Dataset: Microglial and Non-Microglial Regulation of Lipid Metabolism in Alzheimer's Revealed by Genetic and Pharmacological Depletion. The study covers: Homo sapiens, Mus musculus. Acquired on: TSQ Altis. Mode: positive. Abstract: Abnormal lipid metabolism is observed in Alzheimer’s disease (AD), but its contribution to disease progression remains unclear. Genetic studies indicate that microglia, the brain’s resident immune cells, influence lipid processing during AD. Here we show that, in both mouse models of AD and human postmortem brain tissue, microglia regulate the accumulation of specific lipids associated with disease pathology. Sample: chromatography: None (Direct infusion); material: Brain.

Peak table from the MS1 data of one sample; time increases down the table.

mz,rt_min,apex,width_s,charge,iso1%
964.8,6.61,4.3e5,8,1,55
682.8,6.61,4.1e5,5,-,-
602.9,6.61,3.9e5,6,-,-
991.7,6.61,3.7e5,6,-,-
906.7,6.61,3.6e5,9,-,-
664.7,6.61,3.6e5,16,-,-
887.0,6.61,3.6e5,24,-,-
610.5,6.61,3.5e5,19,-,-
659.0,6.62,3.7e5,9,-,-
748.2,6.62,3.7e5,9,-,-
943.8,6.63,3.9e5,18,-,-
706.3,6.63,3.8e5,24,-,-
614.8,6.63,3.8e5,58,-,-
974.4,6.63,3.8e5,11,-,-
845.0,6.63,3.7e5,17,-,-
896.8,6.63,3.6e5,9,-,-
860.9,6.65,4.2e5,6,-,-
635.0,6.65,4.1e5,18,-,-
859.9,6.65,3.9e5,13,-,-
923.5,6.65,3.8e5,22,-,-
971.4,6.65,3.7e5,33,-,-
992.9,6.65,3.5e5,6,-,-
732.1,6.65,3.4e5,18,-,-
608.5,6.65,2.5e5,9,-,-
653.1,6.66,4.3e5,18,-,-
954.7,6.66,4.2e5,12,-,-
716.6,6.66,3.8e5,9,-,-
909.6,6.67,4.2e5,67,-,-
964.5,6.67,3.8e5,72,-,-
933.7,6.67,3.6e5,9,-,-
758.9,6.69,4.3e5,8,-,-
715.7,6.69,4.1e5,19,-,-
713.0,6.69,3.6e5,11,-,-
980.2,6.69,3.4e5,19,-,-
656.1,6.69,3.2e5,34,-,-
897.3,6.70,4.2e5,8,-,-
990.3,6.70,4.2e5,8,-,-
903.9,6.70,4.1e5,15,-,-
975.9,6.70,3.7e5,21,-,-
915.0,6.70,3.4e5,7,-,-
623.2,6.70,3.3e5,18,-,-
857.2,6.71,4.1e5,21,-,-
998.4,6.71,4.0e5,12,-,-
946.9,6.71,3.9e5,3,-,-
744.0,6.71,3.7e5,12,-,-
848.9,6.71,3.1e5,7,-,-
626.9,6.73,3.8e5,20,-,-
612.0,6.73,3.2e5,17,-,-
705.1,6.73,2.9e5,9,-,-
649.4,6.74,4.2e5,49,-,-
639.3,6.74,3.6e5,8,-,-
708.2,6.74,3.0e5,10,-,-
969.7,6.74,2.9e5,10,-,-
688.2,6.75,4.3e5,10,-,-
677.8,6.75,3.8e5,46,-,-
619.7,6.75,3.6e5,27,-,-
638.9,6.75,3.5e5,11,-,-
921.0,6.75,3.3e5,8,-,-
624.1,6.75,2.5e5,6,-,-
984.4,6.77,4.2e5,22,-,-
625.3,6.77,4.0e5,22,-,-
962.8,6.77,3.8e5,8,-,-
688.7,6.77,3.6e5,18,-,-
903.0,6.78,4.3e5,11,-,-
796.9,6.78,4.1e5,5,-,-
708.9,6.78,3.4e5,15,-,-
664.1,6.78,3.4e5,14,-,-
644.7,6.78,2.8e5,4,-,-
749.1,6.79,4.3e5,5,-,-
952.5,6.79,4.2e5,44,-,-
910.8,6.79,3.5e5,5,-,-
657.6,6.81,4.2e5,26,-,-
722.7,6.81,4.2e5,8,-,-
706.7,6.81,3.9e5,42,-,-
647.9,6.81,3.8e5,11,-,-
663.0,6.81,3.7e5,15,-,-
954.1,6.81,3.5e5,4,-,-
998.8,6.81,3.5e5,27,-,-
690.5,6.82,3.8e5,18,-,-
917.2,6.82,3.7e5,4,-,-
936.8,6.82,3.5e5,7,-,-
626.6,6.82,2.7e5,6,-,-
913.5,6.83,4.2e5,43,-,-
931.8,6.85,4.0e5,14,-,-
886.1,6.85,4.0e5,15,-,-
865.0,6.85,3.9e5,18,-,-
755.0,6.85,3.9e5,10,-,-
906.8,6.85,3.8e5,7,-,-
629.9,6.85,3.3e5,7,-,-
634.5,6.86,3.5e5,17,-,-
674.0,6.86,3.5e5,5,-,-
875.0,6.86,3.1e5,3,-,-
673.2,6.87,3.7e5,19,-,-
930.0,6.87,3.5e5,10,-,-
639.9,6.87,3.4e5,37,-,-
652.1,6.89,4.0e5,19,-,-
726.7,6.89,3.8e5,12,-,-
935.0,6.89,3.3e5,11,-,-
772.1,6.90,4.1e5,14,-,-
890.6,6.91,4.2e5,8,-,-
725.4,6.94,4.3e5,10,-,-
